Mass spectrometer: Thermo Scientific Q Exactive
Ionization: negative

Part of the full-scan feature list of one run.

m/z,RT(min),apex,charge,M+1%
746.985,14.19,6.2e5,-,-
413.170,14.19,5.1e5,-,-
918.978,14.19,4.4e5,1,40
368.976,14.19,4.1e5,-,-
601.008,14.19,3.9e5,-,-
411.991,14.19,3.9e5,-,-
568.984,14.19,3.7e5,-,-
852.951,14.19,3.5e5,-,-
606.998,14.19,3.4e5,-,-
450.979,14.19,3.3e5,-,-
579.026,14.19,3.0e5,-,-
934.951,14.19,2.9e5,-,-
762.960,14.19,2.7e5,-,-
201.020,14.19,2.7e5,-,-
259.022,14.19,2.6e5,-,-
615.994,14.19,2.5e5,-,-
432.045,14.19,2.4e5,-,-
733.013,14.19,2.1e5,-,-
388.984,14.19,2.1e5,-,-
910.991,14.19,2.0e5,-,-
121.040,14.19,1.9e5,-,-
236.999,14.19,1.8e5,-,-
537.016,14.19,1.1e5,-,-
264.016,14.21,7.8e5,-,-
300.001,14.21,7.7e5,-,-
622.990,14.21,4.7e5,-,-
289.010,14.21,4.6e5,-,-
510.024,14.21,3.9e5,-,-
614.985,14.21,3.6e5,-,-
740.001,14.21,3.0e5,-,-
696.988,14.21,2.9e5,-,-
822.004,14.21,2.9e5,-,-
532.981,14.21,2.8e5,1,37
347.020,14.21,2.6e5,-,-
435.151,14.21,2.3e5,-,-
157.011,14.21,2.3e5,-,-
155.032,14.21,2.0e5,-,-
495.173,14.21,1.8e5,-,-
694.008,14.21,1.6e5,-,-
142.996,14.23,8.8e5,-,-
447.062,14.23,6.4e5,-,-
82.003,14.23,4.3e5,-,-
182.012,14.23,4.3e5,-,-
310.992,14.23,2.7e5,-,-
642.916,14.23,2.6e5,-,-
97.026,14.23,2.3e5,-,-
202.016,14.23,2.1e5,-,-
140.909,14.23,1.7e5,-,-
425.081,14.25,8.2e5,-,-
191.020,14.25,5.6e5,-,-
582.896,14.25,4.7e5,-,-
478.911,14.25,3.6e5,-,-
358.953,14.27,9.3e5,-,-
353.149,14.27,4.7e5,-,-
78.936,14.27,4.5e5,-,-
295.004,14.27,2.3e5,-,-
200.972,14.27,1.8e5,-,-
708.946,14.29,8.2e5,-,-
280.921,14.29,7.2e5,-,-
142.075,14.29,4.8e5,-,-
304.939,14.29,4.5e5,-,-
318.068,14.29,3.1e5,-,-
560.831,14.29,2.9e5,-,-
751.914,14.29,2.8e5,-,-
80.963,14.29,2.4e5,-,-
730.928,14.32,9.3e5,-,-
98.974,14.32,8.0e5,-,-
648.842,14.32,7.6e5,-,-
626.860,14.32,7.5e5,-,-
465.899,14.32,7.4e5,-,-
396.908,14.32,7.4e5,-,-
774.892,14.32,7.3e5,-,-
686.881,14.32,7.2e5,-,-
484.836,14.32,6.9e5,-,-
544.856,14.32,6.6e5,-,-
366.964,14.32,6.5e5,-,-
614.019,14.32,6.4e5,2,44
160.962,14.32,5.8e5,-,-
812.931,14.32,5.8e5,-,-
263.475,14.32,5.5e5,-,-
768.884,14.32,5.1e5,-,-
500.893,14.32,5.0e5,-,-
708.863,14.32,4.9e5,-,-
517.978,14.32,4.7e5,-,-
669.910,14.32,4.1e5,-,-
258.913,14.32,4.1e5,-,-
647.929,14.32,4.0e5,-,-
632.452,14.32,3.9e5,-,-
775.066,14.32,3.7e5,-,-
599.894,14.32,3.6e5,-,-
500.809,14.32,3.6e5,-,-
610.886,14.32,3.6e5,-,-
722.941,14.32,3.6e5,-,-
478.828,14.32,3.4e5,-,-
681.940,14.32,3.3e5,-,-
456.846,14.32,3.3e5,-,-
795.960,14.32,3.3e5,-,-
642.834,14.32,2.7e5,-,-
850.886,14.32,2.7e5,-,-
643.988,14.32,2.7e5,-,-
